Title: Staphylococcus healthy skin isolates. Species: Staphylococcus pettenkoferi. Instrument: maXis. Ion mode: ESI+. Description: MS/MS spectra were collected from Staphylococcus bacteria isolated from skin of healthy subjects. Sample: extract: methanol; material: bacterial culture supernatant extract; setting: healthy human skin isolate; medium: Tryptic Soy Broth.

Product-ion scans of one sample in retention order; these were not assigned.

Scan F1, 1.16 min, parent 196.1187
196.1198 10
190.9906 10
175.1111 5
169.1207 13
165.8414 5
147.1069 19
122.0932 7
121.0848 22
120.0755 100
120.0069 11
103.0535 13

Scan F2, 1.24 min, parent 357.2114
357.2111 88
309.1713 15
268.1712 15
256.1772 13
244.1185 12
243.1324 33
242.1490 100
227.1657 20
227.1019 42
225.1172 12
211.1038 15
199.1782 27
197.1232 13
187.0916 14
185.1267 12
183.1452 14
183.1088 15
173.0929 30
133.0361 12
116.0728 36
88.0414 12
86.0971 19

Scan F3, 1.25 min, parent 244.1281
242.1492 79
229.1130 42
227.1529 44
227.0551 48
226.1071 46
218.1323 43
217.1306 40
201.1046 84
198.1032 40
197.1288 56
184.0748 35
183.1528 51
183.1231 38
174.0468 35
147.1125 99
147.0641 37
146.0627 35
133.0612 37
129.1064 81
120.0681 41
104.0520 85
86.0949 100

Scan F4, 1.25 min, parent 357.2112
357.2108 92
302.1262 10
280.1516 9
264.1190 10
244.1543 16
244.1258 16
243.1445 32
242.1479 100
211.1425 11
211.1016 18
197.1316 10
183.1460 16
181.0975 21
173.0923 10
170.1025 10
150.0258 9
148.0607 12
147.0719 10
133.0603 27
131.1188 23
127.0902 10
116.0682 11

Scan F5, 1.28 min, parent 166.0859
166.0826 100
149.1049 14
149.0648 33
143.9940 28
139.1308 20
123.0945 23
121.0852 21
120.0800 89
110.0712 28

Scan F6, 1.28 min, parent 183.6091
182.0817 39
181.0639 51
167.0586 37
165.0998 59
159.9730 49
156.0617 98
155.1141 42
137.1028 37
134.0818 82
116.1149 18
110.0742 79
89.9312 45
86.0959 100

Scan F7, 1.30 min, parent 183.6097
182.0875 32
177.9817 26
171.1205 15
166.0518 20
165.1054 100
160.9651 28
157.1329 23
155.1055 15
123.0844 23
120.0805 20
110.0748 14

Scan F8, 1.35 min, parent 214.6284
213.1196 73
213.0888 16
201.1216 38
197.1227 29
195.1184 23
192.1189 31
186.1275 19
185.1614 22
185.1283 61
183.1049 25
183.0676 28
170.1152 30
166.1151 80
158.0869 37
152.1051 30
149.1124 29
132.0832 32
130.1682 19
130.0505 100
130.0198 30
129.8281 20
84.0460 36

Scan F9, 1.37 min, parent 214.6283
213.1235 17
211.1344 24
204.1232 16
199.1050 24
197.1185 28
196.1217 14
188.0668 17
185.1257 64
185.0964 16
170.1543 38
170.1341 14
167.1296 25
167.1115 15
166.1218 36
157.1340 18
154.0858 19
147.0762 21
141.1013 19
130.0514 100
129.1020 18
110.0633 19
84.0434 27

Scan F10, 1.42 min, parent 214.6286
213.1216 64
213.0747 17
211.1410 13
199.1126 12
197.1310 16
192.1296 17
187.1259 13
185.1265 35
183.1519 20
181.8294 9
181.0975 13
174.1207 15
172.1148 15
170.1478 33
166.0764 14
165.1321 20
157.1378 18
130.0474 100
129.1008 16
115.0837 20
112.1144 19
84.0456 37

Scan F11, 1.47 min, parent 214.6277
213.1207 34
211.1433 17
201.0967 16
198.0979 14
195.0965 12
187.1170 23
184.1439 10
183.1450 19
173.1100 11
170.1374 17
169.0728 11
168.1050 18
166.1227 32
165.9847 11
157.1340 16
148.0777 17
130.0501 100
129.9382 7
115.0785 13
88.0434 23
84.0432 32

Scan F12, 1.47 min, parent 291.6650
290.1646 38
265.1683 30
254.1497 36
247.1536 48
247.0946 56
245.1426 37
240.1314 34
230.1173 36
227.1503 28
227.0958 31
225.1245 39
222.1239 69
221.0987 28
219.1597 59
215.1420 100
205.0977 44
197.0865 43
173.1287 54
166.0898 37
129.0996 28
106.0534 31
102.0523 38

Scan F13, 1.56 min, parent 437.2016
437.2054 13
429.2579 3
428.2570 9
332.1617 4
266.1245 3
245.1286 8
244.1279 77
235.1110 4
230.1130 5
227.1061 3
217.1182 4
213.1170 4
212.1073 3
207.1119 11
204.1040 4
203.1015 100
203.0415 3
201.1208 3
197.1254 3
185.0884 4
147.0748 4
136.0768 3

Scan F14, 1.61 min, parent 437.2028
429.2504 5
428.2516 13
421.2068 4
251.1165 4
245.1237 5
244.1276 100
235.1178 5
235.0910 7
230.1290 5
227.1107 7
226.1155 5
213.1183 14
208.1203 5
207.1051 4
204.1110 6
203.0999 99
197.1347 5
185.1245 6
173.0936 8
147.0770 12
136.0765 6
110.0753 6

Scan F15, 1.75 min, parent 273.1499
262.1209 47
246.1763 70
244.1654 73
230.1134 40
213.0688 47
210.0894 45
204.1366 79
203.0667 58
200.1626 42
195.0574 40
187.1037 100
147.1130 46
143.1163 52
134.0484 39
132.0677 41
130.0487 74
127.0897 40
118.0868 49
115.0502 42
101.1082 60
101.0716 40
84.0484 41

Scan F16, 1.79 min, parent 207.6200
199.0753 17
189.1061 17
189.0762 16
187.0722 10
177.0511 16
171.1144 55
171.0941 19
166.1017 21
164.1165 14
149.0782 14
143.1159 36
131.0464 20
130.0498 100
118.0889 27
115.0850 76
85.0475 18
84.0488 44

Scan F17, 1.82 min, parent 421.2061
419.2460 15
419.2011 18
348.1620 10
330.1464 9
296.1908 9
261.1177 11
246.1440 9
245.1265 17
244.1270 100
227.0992 13
223.1088 38
217.1294 10
217.0870 9
215.1365 17
205.1148 12
201.0847 19
189.0823 15
173.1273 12
173.0940 27
147.0738 12
120.0771 15
86.0983 10

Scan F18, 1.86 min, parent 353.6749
353.6735 30
261.2003 5
261.0918 6
260.1956 55
245.0719 12
235.1026 6
233.0934 6
227.0657 8
204.0902 4
203.0843 48
201.1222 10
199.0683 9
177.0855 9
176.0929 9
175.0889 100
175.0556 5
147.1133 15
130.0867 18
129.1007 11
128.0876 5
127.0862 42
104.0545 7

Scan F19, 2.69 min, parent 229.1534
229.1559 100
181.0958 20

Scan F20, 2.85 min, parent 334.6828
326.1683 5
309.1498 5
264.1363 4
231.1628 4
230.1559 9
230.1225 4
229.1536 52
229.1179 25
213.1034 3
212.1017 43
202.1288 12
201.1218 100
189.0401 5
184.1066 17
184.0736 3
183.1502 8
183.1113 4
167.0819 13
156.1005 4
141.1053 5
132.1026 6
86.0982 8

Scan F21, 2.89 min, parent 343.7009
311.1818 6
310.1969 2
294.1523 2
253.0897 5
243.1342 5
230.1534 9
230.1142 4
229.1530 100
225.0956 5
215.1293 5
214.1268 12
213.1581 2
197.1019 8
186.1321 4
183.1499 6
172.1111 4
169.1082 10
164.0721 3
157.1107 4
120.0814 3
116.0699 18
95.0630 2

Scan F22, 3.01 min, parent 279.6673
266.1800 4
264.1390 15
263.1392 24
229.1630 6
217.0871 4
201.1437 4
199.1417 42
197.1290 16
183.1190 6
182.1192 10
172.1497 9
171.1469 45
169.1295 6
167.0902 8
166.0854 38
133.1077 4
121.0835 15
120.0814 100
120.0490 5
111.0804 5
103.0581 5
98.0637 12

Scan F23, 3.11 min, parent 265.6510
261.1134 14
256.1396 32
233.0993 15
229.1532 34
229.1248 18
217.1372 34
217.1124 12
185.1570 16
183.1466 26
183.0800 16
172.0741 16
155.0784 100
138.0547 15
137.0590 15
132.1021 45
127.0888 86
127.0521 24
120.0822 26
115.0900 36
87.1015 33
86.0988 38
76.0077 16

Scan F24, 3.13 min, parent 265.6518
258.1247 9
256.1424 32
256.1126 10
256.0699 8
247.1504 10
245.1309 10
229.1515 25
217.1323 30
186.0939 8
172.1094 9
156.0858 10
155.0820 100
138.0472 7
135.1050 6
132.1038 18
130.0697 7
127.0874 42
120.0831 8
116.0700 11
109.0723 7
87.1016 10
86.0992 73

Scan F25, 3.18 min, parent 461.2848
461.2852 50
455.2651 12
345.1887 14
344.1814 20
342.1740 22
279.1549 14
263.1419 19
251.1484 32
247.1341 15
245.1284 27
230.1609 26
229.1517 100
227.1045 34
224.1599 12
223.1556 35
213.1552 13
199.1117 13
197.1247 15
185.1064 13
169.1306 14
118.0856 35
116.0727 41

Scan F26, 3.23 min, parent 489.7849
455.2675 7
453.2451 19
427.2716 8
426.2381 6
342.1760 11
340.1607 34
327.2067 24
326.2057 100
323.1398 8
247.1533 7
245.1228 12
229.1533 76
227.1188 7
226.1153 29
203.1034 56
201.1214 19
199.1452 12
198.1169 9
173.1259 43
171.1473 11
134.0698 7
116.0703 31

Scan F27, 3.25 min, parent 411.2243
409.2108 25
367.2354 27
342.1756 24
338.1309 27
310.2242 44
272.1620 100
254.1497 25
246.1081 45
244.1313 33
241.0888 61
229.1588 71
217.1319 33
215.1406 76
213.1241 41
197.1260 44
196.0943 34
169.1362 44
167.0821 36
117.0780 26
116.0726 52
112.0909 24
102.0486 25

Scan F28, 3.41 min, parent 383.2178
336.1389 13
329.1790 11
303.1154 10
301.0855 13
299.1475 69
275.1514 26
261.1222 11
255.1562 55
251.1242 13
247.1585 31
244.1335 24
230.1497 13
229.1541 27
229.1070 12
226.1281 15
213.1575 13
205.0712 11
170.0764 13
144.0806 11
136.0909 11
117.0785 33
116.0720 100

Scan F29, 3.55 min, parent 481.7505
471.2229 5
415.2332 12
388.2475 5
387.2350 7
374.1680 6
326.1732 18
322.1722 11
269.1654 8
268.1604 8
245.1304 18
229.1505 14
227.1008 36
226.1162 8
224.1095 12
223.1055 89
218.1310 7
217.1310 25
199.1079 14
171.1135 31
143.1172 5
121.0860 6
120.0800 100

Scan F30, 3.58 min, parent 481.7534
479.2648 42
471.2151 25
336.1553 19
326.1594 23
279.1538 21
267.1338 20
263.1296 17
245.1004 19
244.1681 20
244.1349 18
229.1536 100
227.1030 31
223.1082 56
218.1303 17
215.1332 39
213.1601 21
183.1495 17
171.1115 28
133.0432 20
120.0811 84
120.0623 23
116.0703 61

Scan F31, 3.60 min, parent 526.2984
526.2996 100
524.2951 5
414.2168 5
413.2180 11
395.2270 24
313.1724 10
312.1691 25
285.1797 5
285.1479 5
284.1754 7
268.1404 9
263.1412 4
244.1288 10
235.1470 5
229.1544 39
227.1523 25
217.1306 6
215.1385 45
213.1229 5
181.0931 8
171.0890 15
116.0725 11

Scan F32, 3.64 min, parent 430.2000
430.2017 41
412.1885 8
312.1698 6
300.1094 10
299.1008 34
298.1771 23
288.1108 6
271.1077 14
230.1523 9
229.1546 100
229.1163 6
227.1518 18
226.1104 6
213.0922 6
184.1025 6
183.1446 9
174.0588 8
174.0344 5
170.0821 7
158.0844 7
120.0825 10
116.0738 11

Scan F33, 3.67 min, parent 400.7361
377.2144 5
363.1965 5
362.1790 34
335.1936 6
334.1838 8
303.1707 5
284.1377 6
282.1339 5
275.1782 13
275.1545 4
264.1199 9
249.1424 5
235.1062 5
233.1682 5
233.1250 8
230.1547 8
229.1534 10
175.1105 8
136.0753 10
117.0740 7
116.0704 100
110.0749 6

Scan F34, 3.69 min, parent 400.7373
363.1614 13
362.1874 40
362.1567 13
334.1816 17
291.1360 20
288.1862 13
281.1562 17
243.1305 16
230.1595 15
229.1536 42
218.1113 15
211.1465 13
199.1387 15
188.0739 19
183.1334 29
175.1194 20
166.0849 18
150.0628 16
121.0671 13
117.0751 23
116.0714 100
110.0703 13

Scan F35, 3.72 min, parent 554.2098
554.2050 20
552.3837 10
535.2737 7
494.2921 8
407.1472 11
341.1431 8
329.1478 11
327.2039 8
326.2049 25
324.1483 16
263.1475 9
261.1803 8
246.1165 9
245.1121 100
229.1547 51
227.1110 12
213.1617 7
208.1066 8
199.1070 10
158.1175 11
120.0656 7
116.0736 11

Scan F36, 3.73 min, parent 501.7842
473.2867 6
399.2012 18
384.2315 21
383.2281 76
377.2293 6
376.2224 20
287.1744 6
286.1768 24
261.1194 9
245.1259 19
230.1563 18
229.1532 100
217.1328 21
214.1610 6
213.1587 54
186.1671 7
185.1629 39
183.1442 6
155.0794 11
136.0746 8
120.0829 6
86.0944 10

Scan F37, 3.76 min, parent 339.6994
338.1912 4
327.1729 7
326.2047 5
325.2016 27
322.1386 5
281.1813 5
249.1192 5
240.1261 5
223.0773 8
219.0650 5
213.1236 5
212.1167 75
197.1100 14
195.0863 9
185.1076 14
183.1455 6
168.0676 6
147.0798 7
131.0881 6
130.0379 5
116.0707 100
105.0258 5

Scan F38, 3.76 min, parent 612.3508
583.3067 30
566.2989 15
455.2621 22
427.2686 24
345.1823 20
344.1807 100
342.1809 37
326.1614 18
298.2116 66
287.1519 15
286.1737 12
247.1287 22
245.1168 68
230.1141 32
229.1526 78
227.1020 34
227.0658 14
217.1331 25
212.0993 15
199.1417 55
171.1474 47
118.0874 14

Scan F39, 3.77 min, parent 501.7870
409.1868 15
385.2092 15
383.2234 22
376.2304 15
342.1795 21
328.1103 21
272.1613 13
258.1234 13
253.1301 15
245.1293 18
229.1526 100
229.1017 22
227.1073 26
217.1337 21
213.1628 34
213.1362 13
197.1206 13
185.1602 31
183.1478 15
136.0756 25
120.0821 30
116.0746 26

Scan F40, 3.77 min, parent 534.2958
455.2539 16
427.2729 8
409.2494 7
344.1820 16
342.1866 15
341.2194 9
252.1283 14
246.1135 19
245.1123 100
245.0739 10
244.1322 16
230.1164 10
229.1549 62
227.1025 10
227.0698 8
216.1431 9
215.1347 15
213.1570 17
195.1089 9
155.0865 8
120.0822 7
116.0727 9

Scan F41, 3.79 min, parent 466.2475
447.2284 11
426.1339 10
399.2098 23
383.2204 18
310.2269 13
307.0043 10
305.1477 25
296.1987 9
293.1196 14
277.1588 20
246.0768 10
245.1251 18
244.1451 12
244.1147 11
240.0734 12
239.0871 46
233.1278 11
229.1544 100
227.1454 11
163.0895 11
116.0697 10
114.0932 13

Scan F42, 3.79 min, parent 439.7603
438.2204 19
437.2103 16
396.2289 28
379.2119 21
368.2451 26
321.2057 15
307.0788 17
280.1503 22
255.1606 26
245.0966 20
244.1257 22
230.1456 30
229.1531 100
229.1180 33
227.0953 19
217.1316 29
211.1237 26
190.1093 18
183.1509 19
164.1058 20
152.9997 16
116.0719 75

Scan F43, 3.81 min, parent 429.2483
429.2451 100
388.1706 6
382.2049 6
317.1622 7
316.1612 30
299.1764 16
298.1711 56
267.2492 8
255.1190 6
229.1572 9
227.1528 49
215.1395 9
186.0956 6
182.0951 7
180.1263 6
171.0915 20
169.0763 6
158.0778 8
157.0757 16
156.0660 6
116.0705 6
96.0828 5

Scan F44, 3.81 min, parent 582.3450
553.3267 8
512.2802 8
469.2494 5
383.2256 4
343.1931 4
342.1760 4
326.2105 7
310.2133 4
263.1360 5
259.1192 6
246.1410 4
245.1314 23
244.1286 100
231.1207 13
230.1170 6
229.1521 12
227.0997 5
217.1361 4
211.1420 11
183.1488 7
154.0869 5
116.0736 5

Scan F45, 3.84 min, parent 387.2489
385.2525 23
335.2065 25
335.1724 17
309.2067 14
307.2180 31
267.1422 12
254.2100 12
253.2115 12
251.1613 15
245.1227 12
243.1139 13
233.1804 12
230.1659 16
229.1541 100
215.1376 28
215.1066 13
194.1271 56
177.1030 13
176.0845 12
157.0805 15
119.0903 13
116.0692 24

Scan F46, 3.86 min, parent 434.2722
434.2683 16
396.2582 16
395.2617 64
393.2442 27
344.1871 19
297.1881 42
296.1930 100
294.1871 21
279.1644 19
245.1367 19
240.1315 17
229.1539 28
218.1374 16
203.0540 16
197.1349 43
197.1128 44
183.0437 16
169.1461 18
169.1258 31
132.1001 62
122.0273 18
86.0974 53

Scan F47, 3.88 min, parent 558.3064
465.2792 12
445.2444 15
410.1607 12
360.1989 23
316.1857 16
308.2044 14
264.1374 81
263.1435 19
245.1240 36
244.1245 11
243.1413 12
237.1340 24
236.1371 100
229.1586 22
227.1073 11
219.1138 25
215.1352 45
195.1108 11
183.1544 14
163.0537 16
155.0782 11
151.0491 19

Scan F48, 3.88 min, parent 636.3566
619.3030 25
583.3182 40
491.2520 63
342.1863 25
326.2106 29
326.1768 21
265.1561 44
245.1181 62
230.1636 21
230.1157 18
229.1564 49
227.1043 41
226.1188 20
223.1105 18
211.1452 20
199.1383 23
183.1514 18
171.1409 26
166.0847 100
120.0828 28
116.0749 22
86.0977 21

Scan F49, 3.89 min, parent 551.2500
551.2504 100
530.2673 14
472.2615 15
459.2973 15
439.2867 15
438.1658 21
393.2779 15
352.1992 15
326.2085 32
268.1569 15
263.1404 15
252.1063 15
231.1094 15
230.1161 28
230.0738 18
229.1533 53
226.1038 17
217.1400 24
217.1196 21
215.1427 21
197.1315 15
116.0715 30

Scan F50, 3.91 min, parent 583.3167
581.2501 17
477.1993 16
468.2531 25
375.1383 18
372.2209 18
372.1423 16
360.1903 100
344.1751 44
263.1372 24
246.1125 23
245.1340 21
244.1315 38
230.1554 17
229.1539 26
227.1047 24
219.1364 19
215.1423 51
191.0249 16
182.1095 18
116.0740 33
114.0967 19
110.0702 17

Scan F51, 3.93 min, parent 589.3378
437.2750 9
358.2006 9
347.1400 33
347.0820 9
327.2144 23
327.1887 20
326.2041 100
326.1505 12
316.1395 10
314.1882 9
264.1313 39
245.1156 26
240.1710 9
237.1404 11
236.1386 24
233.1223 10
230.1487 10
229.1550 70
184.0760 34
116.0749 12
101.0771 14
86.0951 10

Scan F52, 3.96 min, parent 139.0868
139.0845 100
121.0784 26
109.0787 6

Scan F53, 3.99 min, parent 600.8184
575.3040 18
574.2858 40
413.2715 12
412.2259 23
411.2175 57
399.1949 11
384.2291 18
383.2276 100
344.1750 17
312.1541 17
286.1742 13
261.1263 12
245.1273 14
245.1045 10
233.1293 14
230.1613 17
229.1544 67
217.1326 21
215.1425 12
213.1537 10
183.1433 16
116.0746 11

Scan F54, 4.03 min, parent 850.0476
850.0387 48
848.3969 6
847.4028 7
827.4484 6
809.0164 22
807.9988 100
807.8807 7
675.9827 8
451.9524 8
442.2255 7
360.1934 6
357.1998 6
344.1783 12
308.1852 6
284.1165 6
246.1136 6
245.1086 14
244.1243 7
227.1087 11
226.1138 6
215.1353 6
213.1310 6

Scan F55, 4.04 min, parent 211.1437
211.1407 100
183.1490 11
182.1124 11
143.9923 5
99.0679 7
98.0630 6

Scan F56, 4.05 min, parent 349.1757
332.1711 7
331.1464 7
284.1777 13
257.0423 20
245.1228 13
188.1108 11
166.0846 100
116.0572 15
101.0578 14
86.0931 11

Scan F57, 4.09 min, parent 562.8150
455.2623 30
405.2120 14
358.1252 14
344.1790 59
342.1691 32
277.0988 13
267.1719 16
263.1357 20
248.1113 16
247.0780 18
230.1601 36
229.1548 100
225.1325 25
217.1393 23
216.1016 15
199.1435 24
197.1215 13
194.0869 13
185.0839 32
183.1119 18
171.1507 45
118.0885 42

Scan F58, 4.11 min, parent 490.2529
490.2482 11
472.2363 3
374.2184 3
372.1577 5
360.2094 4
359.1584 15
351.7287 3
328.1319 3
295.1400 3
290.1586 4
243.1703 3
230.1533 8
230.1229 3
229.1550 100
227.0981 3
213.1214 4
187.1437 3
177.1132 3
172.1049 3
171.1432 3
116.0753 3
107.0531 4

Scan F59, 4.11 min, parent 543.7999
505.2602 7
473.2713 15
420.1637 11
376.2243 8
376.1505 10
375.1477 7
360.1811 7
358.1744 9
342.1824 10
326.2037 11
315.1282 8
261.1306 12
245.0964 17
233.1387 22
230.1466 12
229.1564 54
215.1381 10
212.1247 12
183.1432 11
171.1195 8
117.0765 16
116.0706 100

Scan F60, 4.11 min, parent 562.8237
561.2939 19
472.3026 15
472.2398 15
450.2275 15
361.1930 15
358.1833 16
345.1860 18
344.1802 94
338.2541 15
296.1989 14
250.1247 17
246.1204 16
245.1089 46
229.1535 100
227.0982 22
217.1074 22
211.1461 20
199.1405 62
197.1302 16
187.0962 16
183.1434 28
171.1490 25

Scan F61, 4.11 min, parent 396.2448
377.1642 13
354.1822 13
353.1843 51
352.1371 15
327.2094 14
326.2054 13
325.1960 26
308.1500 15
297.2180 14
293.2148 14
288.1540 16
274.2126 16
263.1009 12
257.1463 13
229.1569 100
229.0850 14
212.1187 69
195.0941 13
185.1072 19
173.0986 19
156.0917 14
154.1223 15

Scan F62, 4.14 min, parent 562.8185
464.2682 18
370.1917 17
358.2149 17
344.1809 100
343.1878 24
342.1925 24
327.1720 21
316.1343 19
292.1651 21
246.1273 18
245.1218 36
230.1576 24
230.1109 17
229.1549 82
229.1212 21
227.1058 17
217.1319 29
211.1418 21
197.1333 20
171.1469 91
120.0804 23
118.0865 29

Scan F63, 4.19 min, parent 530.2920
528.3154 21
400.2071 14
377.0912 13
370.1130 12
360.2026 13
302.1628 16
290.2019 14
284.0602 13
283.1544 12
259.1837 12
255.1595 13
255.1094 12
229.1568 100
224.1223 14
223.1882 12
197.1258 14
182.0675 19
155.0785 18
130.0282 14
120.0793 16
116.0657 15
112.1148 14
